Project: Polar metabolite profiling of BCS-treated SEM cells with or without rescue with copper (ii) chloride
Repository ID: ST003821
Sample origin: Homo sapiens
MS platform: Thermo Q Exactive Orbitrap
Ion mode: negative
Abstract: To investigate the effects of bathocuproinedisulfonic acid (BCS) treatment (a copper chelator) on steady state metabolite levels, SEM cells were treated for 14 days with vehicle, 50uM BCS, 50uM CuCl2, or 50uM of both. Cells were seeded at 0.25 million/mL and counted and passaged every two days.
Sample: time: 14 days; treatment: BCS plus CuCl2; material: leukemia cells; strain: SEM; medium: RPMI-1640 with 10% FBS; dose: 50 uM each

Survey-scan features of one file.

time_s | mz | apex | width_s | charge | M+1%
629 | 401.073 | 1.1e5 | 16 | - | -
631 | 258.921 | 1.7e5 | 14 | - | -
631 | 118.051 | 1.2e5 | 15 | - | -
632 | 396.970 | 2.0e5 | 8 | - | -
632 | 347.063 | 1.6e5 | 36 | - | -
635 | 458.903 | 1.2e6 | 14 | 1 | 16
635 | 295.885 | 8.8e5 | 17 | 1 | 7
635 | 172.958 | 7.5e5 | 45 | - | -
635 | 242.031 | 4.0e5 | 12 | - | -
635 | 227.020 | 3.5e5 | 12 | - | -
635 | 149.025 | 3.1e5 | 17 | - | -
635 | 349.078 | 2.7e5 | 25 | - | -
635 | 286.920 | 2.1e5 | 33 | - | -
635 | 371.065 | 1.7e5 | 38 | - | -
635 | 299.880 | 1.6e5 | 12 | - | -
635 | 327.036 | 1.5e5 | 23 | - | -
635 | 177.041 | 1.3e5 | 24 | - | -
635 | 301.057 | 1.2e5 | 18 | - | -
635 | 110.025 | 1.2e5 | 18 | - | -
635 | 375.057 | 1.2e5 | 17 | - | -
636 | 391.089 | 4.5e5 | 13 | 1 | 26
636 | 409.100 | 4.1e5 | 12 | 1 | 16
637 | 182.010 | 6.2e5 | 20 | 1 | 16
637 | 277.057 | 4.1e5 | 21 | 1 | 15
637 | 233.030 | 3.8e5 | 46 | - | -
637 | 361.007 | 2.8e5 | 13 | - | -
637 | 389.073 | 1.7e5 | 33 | - | -
637 | 359.063 | 1.5e5 | 24 | - | -
637 | 205.047 | 1.4e5 | 15 | - | -
637 | 153.019 | 1.3e5 | 35 | - | -
637 | 274.057 | 1.2e5 | 11 | - | -
637 | 173.082 | 1.1e5 | 21 | - | -
638 | 247.046 | 6.6e5 | 12 | 1 | 12
638 | 358.956 | 2.6e5 | 12 | 1 | 9
638 | 379.069 | 1.7e5 | 10 | - | -
638 | 91.022 | 1.9e6 | 165 | - | -
638 | 359.120 | 9.1e5 | 9 | 1 | 13
638 | 172.025 | 8.3e5 | 9 | - | -
638 | 235.046 | 7.5e5 | 10 | - | -
638 | 86.025 | 7.2e5 | 9 | - | -
638 | 205.036 | 5.6e5 | 15 | - | -
638 | 261.025 | 4.5e5 | 9 | - | -
638 | 144.030 | 3.7e5 | 11 | - | -
638 | 307.067 | 3.1e5 | 11 | - | -
638 | 397.080 | 3.1e5 | 8 | - | -
638 | 88.988 | 2.8e5 | 33 | - | -
638 | 319.067 | 2.4e5 | 12 | - | -
638 | 221.013 | 2.3e5 | 12 | - | -
638 | 167.035 | 2.3e5 | 12 | - | -
638 | 395.064 | 2.0e5 | 9 | - | -
638 | 159.030 | 1.9e5 | 12 | - | -
638 | 199.025 | 1.7e5 | 21 | - | -
638 | 126.020 | 1.6e5 | 14 | - | -
638 | 353.091 | 1.5e5 | 9 | - | -
638 | 143.035 | 1.4e5 | 38 | - | -
638 | 229.012 | 1.4e5 | 14 | - | -
638 | 361.078 | 1.4e5 | 21 | - | -
638 | 271.046 | 1.4e5 | 18 | - | -
638 | 219.049 | 1.3e5 | 11 | - | -
638 | 208.993 | 1.2e5 | 7 | - | -
638 | 200.986 | 1.2e5 | 15 | - | -
638 | 198.041 | 1.2e5 | 11 | - | -
638 | 143.046 | 1.2e5 | 11 | - | -
639 | 377.017 | 9.0e5 | 7 | - | -
639 | 337.042 | 5.1e5 | 9 | 1 | 19
639 | 282.034 | 2.2e5 | 11 | - | -
639 | 393.013 | 2.0e5 | 9 | - | -
639 | 331.068 | 1.5e5 | 17 | - | -
639 | 309.047 | 1.3e5 | 21 | - | -
639 | 366.109 | 1.1e5 | 9 | - | -
639 | 363.057 | 1.0e5 | 39 | - | -
640 | 364.057 | 1.2e6 | 7 | - | -
640 | 283.030 | 8.2e5 | 11 | 1 | 6
640 | 175.025 | 8.1e5 | 11 | - | -
640 | 201.038 | 7.5e5 | 14 | - | -
640 | 221.030 | 7.2e5 | 12 | - | -
640 | 187.025 | 7.0e5 | 12 | - | -
640 | 407.084 | 6.8e5 | 14 | - | -
640 | 395.027 | 6.2e5 | 7 | 1 | 12
640 | 367.106 | 5.1e5 | 9 | 1 | 15
640 | 198.986 | 5.1e5 | 11 | - | -
640 | 280.978 | 3.5e5 | 8 | - | -
640 | 141.019 | 3.2e5 | 18 | - | -
640 | 376.998 | 2.4e5 | 9 | - | -
640 | 215.033 | 2.2e5 | 11 | - | -
640 | 293.069 | 2.2e5 | 7 | - | -
640 | 351.074 | 2.1e5 | 9 | - | -
640 | 219.036 | 1.9e5 | 14 | - | -
640 | 239.077 | 1.9e5 | 11 | - | -
640 | 205.053 | 1.6e5 | 12 | - | -
640 | 225.062 | 1.5e5 | 9 | - | -
640 | 395.083 | 1.5e5 | 31 | - | -
640 | 123.045 | 1.4e5 | 9 | - | -
640 | 182.046 | 1.3e5 | 12 | - | -
640 | 262.057 | 1.2e5 | 11 | - | -
640 | 170.009 | 1.2e5 | 18 | - | -
640 | 84.009 | 1.2e5 | 14 | - | -
641 | 177.004 | 1.3e6 | 12 | - | -
641 | 362.006 | 5.8e5 | 6 | - | -
641 | 259.023 | 5.1e5 | 11 | 1 | 11
641 | 125.024 | 4.7e5 | 14 | - | -
641 | 131.035 | 2.9e5 | 24 | - | -
641 | 133.008 | 2.6e5 | 9 | - | -
641 | 228.052 | 2.4e5 | 23 | - | -
641 | 350.043 | 2.2e5 | 9 | - | -
641 | 133.007 | 1.7e5 | 14 | - | -
641 | 241.031 | 1.7e5 | 13 | - | -
641 | 394.032 | 1.6e5 | 7 | - | -
641 | 299.015 | 1.4e5 | 13 | - | -
641 | 378.021 | 1.1e5 | 9 | - | -
641 | 113.061 | 1.0e5 | 54 | - | -
642 | 351.038 | 1.2e6 | 9 | 1 | 10
642 | 318.016 | 7.8e5 | 8 | - | -
642 | 349.023 | 5.6e5 | 9 | - | -
642 | 376.021 | 1.8e5 | 9 | - | -
642 | 348.026 | 1.3e5 | 9 | - | -
643 | 320.068 | 1.0e6 | 8 | - | -
643 | 206.031 | 2.7e5 | 9 | - | -
643 | 313.969 | 2.1e5 | 11 | - | -
643 | 398.980 | 1.6e5 | 8 | - | -
643 | 199.098 | 1.4e5 | 56 | - | -
643 | 408.087 | 1.3e5 | 14 | - | -
643 | 277.038 | 1.3e5 | 11 | - | -
643 | 189.004 | 1.1e5 | 11 | - | -
643 | 235.014 | 1.1e5 | 11 | - | -
644 | 236.988 | 1.1e6 | 15 | 1 | 5
644 | 133.020 | 5.3e5 | 12 | - | -
644 | 133.010 | 4.2e5 | 8 | - | -
644 | 320.015 | 3.3e5 | 8 | - | -
644 | 133.055 | 3.3e5 | 11 | - | -
644 | 235.992 | 3.0e5 | 13 | - | -
644 | 386.970 | 2.2e5 | 6 | 1 | 14
644 | 247.027 | 2.0e5 | 9 | - | -
644 | 332.031 | 1.8e5 | 8 | - | -
644 | 118.041 | 1.0e5 | 20 | - | -
645 | 274.025 | 1.3e6 | 6 | 1 | 10
645 | 305.033 | 6.1e5 | 9 | - | -
645 | 333.028 | 6.0e5 | 10 | 1 | 7
645 | 307.048 | 5.4e5 | 11 | 1 | 15
646 | 314.966 | 7.6e5 | 12 | 1 | 12
646 | 308.992 | 5.6e5 | 8 | 1 | 8
646 | 71.014 | 5.3e5 | 11 | - | -
646 | 170.994 | 5.2e5 | 21 | - | -
646 | 304.036 | 1.8e5 | 8 | - | -
646 | 92.022 | 1.5e5 | 399 | - | -
646 | 306.052 | 1.4e5 | 9 | - | -
646 | 382.551 | 1.4e5 | 8 | - | -
646 | 137.036 | 1.2e5 | 44 | - | -
646 | 159.011 | 1.1e5 | 9 | - | -
647 | 133.009 | 7.9e5 | 11 | - | -
647 | 133.018 | 5.8e5 | 12 | - | -
647 | 145.014 | 2.8e5 | 14 | - | -
647 | 133.021 | 2.7e5 | 11 | - | -
647 | 289.018 | 1.7e5 | 6 | - | -
647 | 154.996 | 1.5e5 | 11 | - | -
647 | 173.082 | 1.1e5 | 106 | - | -
647 | 392.943 | 1.1e5 | 11 | - | -
647 | 248.041 | 1.0e5 | 14 | - | -
649 | 198.004 | 1.2e5 | 17 | - | -
649 | 146.025 | 1.1e5 | 66 | - | -
650 | 445.054 | 1.1e5 | 8 | 1 | 15
650 | 259.046 | 1.1e6 | 12 | 1 | 12
650 | 174.947 | 1.2e5 | 20 | - | -
650 | 116.035 | 1.1e5 | 9 | - | -
652 | 289.057 | 2.5e5 | 37 | - | -
652 | 438.971 | 1.2e5 | 12 | 1 | 14
653 | 245.030 | 8.7e5 | 26 | - | -
653 | 168.991 | 1.3e6 | 12 | - | -
653 | 185.009 | 5.2e5 | 18 | - | -
653 | 198.955 | 1.7e5 | 21 | - | -
653 | 157.051 | 1.3e5 | 137 | - | -
653 | 319.031 | 1.1e5 | 11 | - | -
654 | 409.100 | 2.6e5 | 9 | - | -
654 | 258.921 | 1.4e5 | 11 | - | -
655 | 193.992 | 5.1e5 | 14 | - | -
655 | 211.025 | 2.9e5 | 12 | - | -
655 | 123.045 | 1.8e5 | 12 | - | -
655 | 139.040 | 1.7e5 | 15 | - | -
655 | 377.073 | 1.6e5 | 33 | - | -
656 | 436.976 | 1.4e6 | 12 | 1 | 19
656 | 305.052 | 5.3e5 | 9 | - | -
656 | 387.058 | 1.8e5 | 10 | 1 | 10
656 | 564.965 | 1.4e5 | 9 | 1 | 26
656 | 361.019 | 1.3e5 | 10 | - | -
656 | 217.036 | 1.8e6 | 15 | 1 | 8
656 | 149.009 | 1.1e6 | 11 | - | -
656 | 119.035 | 3.8e5 | 15 | - | -
656 | 203.020 | 1.6e5 | 27 | - | -
656 | 241.036 | 1.5e5 | 12 | - | -
656 | 197.009 | 1.3e5 | 27 | - | -
656 | 259.057 | 1.3e5 | 8 | - | -
656 | 393.067 | 1.2e5 | 21 | - | -
656 | 139.023 | 1.1e5 | 76 | - | -
656 | 150.002 | 1.0e5 | 20 | - | -
656 | 353.053 | 1.0e5 | 10 | - | -
656 | 203.067 | 1.0e5 | 8 | - | -
657 | 349.022 | 9.2e5 | 11 | 1 | 12
658 | 161.009 | 1.3e6 | 12 | - | -
658 | 407.028 | 6.0e5 | 22 | 1 | 18
658 | 401.017 | 5.8e5 | 8 | 1 | 15
658 | 377.016 | 5.8e5 | 11 | 1 | 12
658 | 425.039 | 3.8e5 | 6 | - | -
658 | 135.024 | 3.1e5 | 10 | - | -
658 | 193.035 | 2.9e5 | 17 | - | -
658 | 365.018 | 2.6e5 | 11 | - | -
658 | 348.026 | 2.4e5 | 8 | - | -
658 | 406.032 | 1.8e5 | 19 | - | -
658 | 376.021 | 1.7e5 | 6 | - | -
658 | 400.021 | 1.6e5 | 6 | - | -
658 | 142.999 | 1.5e5 | 9 | - | -
658 | 201.004 | 1.5e5 | 11 | - | -
658 | 95.014 | 1.2e5 | 15 | - | -
658 | 232.925 | 1.1e5 | 17 | - | -
659 | 228.997 | 6.7e5 | 12 | - | -
659 | 88.988 | 4.2e5 | 5 | - | -
659 | 311.062 | 3.2e5 | 15 | 1 | 12
659 | 480.982 | 1.9e5 | 18 | - | -
659 | 463.053 | 1.7e5 | 9 | - | -
659 | 158.127 | 1.7e5 | 426 | - | -
659 | 122.025 | 1.4e5 | 108 | - | -
659 | 497.056 | 1.4e5 | 9 | 1 | 37
659 | 474.973 | 1.2e5 | 8 | - | -
659 | 309.992 | 1.2e5 | 22 | - | -
659 | 535.036 | 1.2e5 | 8 | - | -
659 | 445.005 | 1.0e5 | 9 | - | -
660 | 289.033 | 4.8e5 | 14 | - | -
661 | 437.019 | 1.6e6 | 7 | 1 | 12
661 | 379.033 | 7.3e5 | 12 | 1 | 21
661 | 459.001 | 5.9e5 | 8 | 1 | 13
661 | 310.989 | 5.0e5 | 21 | - | -
661 | 157.012 | 4.1e5 | 12 | - | -
661 | 378.037 | 2.2e5 | 12 | - | -
661 | 452.993 | 1.9e5 | 6 | 1 | 31
661 | 72.993 | 1.7e5 | 27 | - | -
661 | 187.098 | 1.4e5 | 424 | - | -
662 | 415.037 | 9.5e5 | 11 | 1 | 15
662 | 394.016 | 3.7e5 | 15 | - | -
662 | 306.940 | 1.6e5 | 11 | - | -
662 | 422.790 | 1.2e5 | 9 | - | -
662 | 138.986 | 1.1e5 | 24 | - | -
662 | 105.758 | 1.1e5 | 7 | - | -
662 | 667.025 | 1.0e5 | 6 | - | -
663 | 392.016 | 8.0e5 | 12 | - | -
663 | 307.048 | 3.7e5 | 9 | - | -
663 | 279.053 | 3.2e5 | 9 | - | -
663 | 481.047 | 1.2e5 | 12 | - | -
664 | 351.038 | 8.4e5 | 14 | 1 | 11
664 | 273.025 | 7.3e5 | 20 | - | -
664 | 199.025 | 3.7e5 | 18 | - | -
664 | 602.988 | 3.0e5 | 22 | 1 | 19
664 | 350.042 | 2.3e5 | 15 | - | -
664 | 170.958 | 1.9e5 | 16 | - | -
664 | 795.056 | 1.6e5 | 9 | - | -
664 | 295.067 | 1.5e5 | 15 | - | -
664 | 180.990 | 1.3e5 | 79 | - | -
664 | 439.053 | 1.3e5 | 13 | - | -
664 | 409.044 | 1.1e5 | 13 | - | -
665 | 456.993 | 6.4e5 | 10 | 1 | 15
665 | 381.049 | 6.0e5 | 24 | 1 | 17
665 | 135.072 | 3.1e5 | 15 | - | -
665 | 78.959 | 3.1e5 | 7 | - | -
665 | 757.968 | 2.2e5 | 9 | - | -
665 | 362.993 | 1.7e5 | 169 | 1 | 36
665 | 127.077 | 1.4e5 | 75 | - | -
665 | 469.971 | 1.1e5 | 12 | - | -
666 | 282.522 | 1.3e5 | 7 | - | -
667 | 735.983 | 6.8e5 | 13 | 1 | 33
667 | 272.041 | 1.9e5 | 16 | - | -
667 | 380.053 | 1.9e5 | 24 | - | -
667 | 587.031 | 1.7e5 | 10 | - | -
667 | 136.040 | 1.3e5 | 59 | - | -
667 | 220.147 | 1.3e5 | 9 | - | -
667 | 264.976 | 1.2e5 | 9 | - | -
667 | 96.985 | 1.1e5 | 9 | - | -
668 | 367.487 | 1.9e5 | 9 | 2 | 54
668 | 282.020 | 6.8e5 | 9 | - | -
668 | 289.115 | 4.6e5 | 10 | - | -
668 | 546.502 | 2.3e5 | 9 | 2 | 49
668 | 587.980 | 2.2e5 | 12 | - | -
668 | 543.936 | 2.1e5 | 12 | - | -
668 | 189.052 | 1.5e5 | 10 | - | -
668 | 573.965 | 1.4e5 | 12 | - | -
668 | 199.098 | 1.4e5 | 271 | - | -
668 | 97.029 | 1.2e5 | 20 | - | -
668 | 74.991 | 1.2e5 | 107 | - | -
670 | 426.022 | 2.0e6 | 14 | 1 | 12
670 | 264.474 | 9.2e5 | 10 | - | -
670 | 545.968 | 8.1e5 | 12 | 1 | 23
670 | 78.959 | 4.4e5 | 9 | - | -
670 | 425.038 | 4.0e5 | 13 | - | -
670 | 558.913 | 3.6e5 | 15 | 1 | 22
670 | 223.046 | 3.0e5 | 12 | - | -
670 | 239.004 | 2.3e5 | 33 | - | -
670 | 625.938 | 2.2e5 | 13 | - | -
670 | 158.925 | 2.1e5 | 10 | - | -
670 | 285.025 | 1.8e5 | 14 | - | -
670 | 631.973 | 1.4e5 | 10 | 2 | 50
670 | 346.056 | 1.3e5 | 18 | - | -
671 | 516.973 | 7.9e5 | 9 | 2 | 44
671 | 134.047 | 6.5e5 | 18 | - | -
671 | 392.904 | 3.8e5 | 12 | 1 | 19
671 | 528.458 | 2.2e5 | 10 | 1 | 49
671 | 530.960 | 2.0e5 | 15 | 1 | 35
671 | 200.986 | 2.0e5 | 32 | - | -
671 | 357.047 | 1.8e5 | 18 | - | -
671 | 538.950 | 1.2e5 | 12 | 1 | 34
671 | 744.087 | 1.2e5 | 10 | - | -
673 | 279.015 | 1.2e6 | 12 | 1 | 14
673 | 402.995 | 5.7e5 | 12 | 1 | 10
673 | 177.004 | 3.4e5 | 15 | - | -
673 | 278.952 | 3.4e5 | 6 | - | -
673 | 90.971 | 1.8e5 | 27 | - | -
673 | 265.057 | 1.2e5 | 11 | - | -
673 | 127.040 | 1.1e5 | 79 | - | -
673 | 424.041 | 1.0e5 | 8 | - | -
674 | 549.939 | 3.4e5 | 19 | - | -
674 | 241.012 | 1.0e6 | 9 | 1 | 10
674 | 163.040 | 1.7e5 | 11 | - | -
674 | 295.046 | 1.5e5 | 11 | - | -
674 | 394.031 | 1.3e5 | 12 | - | -
674 | 159.030 | 1.1e5 | 32 | - | -
675 | 395.027 | 5.6e5 | 12 | - | -
676 | 179.020 | 1.7e6 | 14 | - | -
676 | 319.044 | 3.4e5 | 12 | - | -
676 | 287.041 | 2.3e5 | 20 | - | -
676 | 241.036 | 1.9e5 | 12 | - | -
676 | 255.015 | 1.2e5 | 18 | - | -
676 | 106.023 | 1.2e5 | 15 | - | -
677 | 261.966 | 1.3e6 | 14 | - | -
677 | 267.036 | 5.6e5 | 11 | 1 | 10
677 | 251.041 | 3.0e5 | 21 | - | -
677 | 509.059 | 2.7e5 | 12 | 1 | 22
677 | 134.989 | 1.4e5 | 12 | - | -
677 | 205.035 | 1.0e5 | 18 | - | -
678 | 388.966 | 3.3e5 | 32 | - | -
679 | 293.052 | 1.3e6 | 12 | 1 | 11
679 | 249.025 | 4.9e5 | 14 | 1 | 10
679 | 327.036 | 1.3e5 | 21 | - | -
679 | 189.041 | 1.0e5 | 17 | - | -
680 | 247.046 | 1.4e6 | 10 | 1 | 10
680 | 249.062 | 4.9e5 | 12 | 1 | 12
680 | 281.052 | 3.0e5 | 13 | - | -
680 | 351.057 | 1.5e5 | 32 | - | -
680 | 391.089 | 1.4e5 | 12 | 1 | 12
680 | 259.023 | 1.2e5 | 12 | - | -
682 | 309.047 | 3.7e5 | 33 | 1 | 11
682 | 321.047 | 2.7e5 | 27 | - | -
682 | 333.047 | 2.4e5 | 38 | - | -
682 | 367.032 | 2.3e5 | 15 | 1 | 20
682 | 237.004 | 1.4e5 | 12 | - | -
682 | 323.062 | 1.3e5 | 24 | - | -
682 | 339.057 | 1.3e5 | 23 | - | -
682 | 169.051 | 1.2e5 | 12 | - | -
682 | 316.981 | 1.1e5 | 20 | - | -
683 | 275.041 | 1.2e6 | 30 | 1 | 11
683 | 221.030 | 9.6e5 | 11 | 1 | 9
683 | 257.030 | 5.5e5 | 12 | 1 | 15
683 | 263.041 | 4.6e5 | 18 | - | -
683 | 188.982 | 2.0e5 | 54 | - | -
683 | 185.046 | 2.0e5 | 12 | - | -
683 | 347.063 | 1.6e5 | 35 | - | -
683 | 363.057 | 1.4e5 | 32 | - | -
683 | 299.041 | 1.4e5 | 36 | - | -
683 | 451.073 | 1.0e5 | 11 | - | -
684 | 271.010 | 1.3e5 | 16 | - | -
685 | 341.073 | 1.1e6 | 11 | 1 | 15
685 | 315.036 | 3.1e5 | 13 | 1 | 14
685 | 243.015 | 1.3e5 | 18 | - | -
686 | 377.073 | 1.9e5 | 30 | 1 | 10
686 | 299.954 | 1.1e5 | 15 | - | -
688 | 319.012 | 1.2e5 | 9 | - | -
688 | 146.025 | 1.1e5 | 280 | - | -
688 | 275.089 | 1.1e5 | 9 | - | -
689 | 335.007 | 1.1e6 | 9 | 1 | 8
689 | 263.022 | 1.5e5 | 11 | - | -
689 | 201.004 | 1.8e6 | 12 | 1 | 8
689 | 91.022 | 1.8e6 | 39 | - | -
689 | 300.950 | 5.2e5 | 15 | - | -
689 | 173.009 | 4.7e5 | 27 | - | -
689 | 72.993 | 3.3e5 | 12 | - | -
689 | 334.010 | 2.8e5 | 9 | - | -
689 | 293.032 | 2.7e5 | 8 | - | -
689 | 307.011 | 1.5e5 | 7 | - | -
689 | 140.982 | 1.0e5 | 27 | - | -
690 | 303.084 | 1.4e6 | 9 | 1 | 11
690 | 246.990 | 6.4e5 | 7 | 1 | 7
690 | 285.073 | 4.5e5 | 9 | 1 | 14
690 | 277.001 | 3.5e5 | 6 | - | -
690 | 365.017 | 2.7e5 | 8 | 1 | 15
690 | 245.994 | 1.7e5 | 5 | - | -
690 | 291.017 | 1.5e5 | 8 | - | -
691 | 184.986 | 4.1e5 | 17 | - | -
691 | 178.983 | 3.6e5 | 15 | - | -
691 | 201.041 | 2.6e5 | 20 | - | -
691 | 139.040 | 2.2e5 | 18 | - | -
691 | 337.022 | 1.8e5 | 9 | - | -
691 | 183.030 | 1.5e5 | 23 | - | -
691 | 311.041 | 1.1e5 | 32 | - | -
691 | 118.994 | 1.0e5 | 9 | - | -
691 | 119.002 | 1.0e5 | 11 | - | -
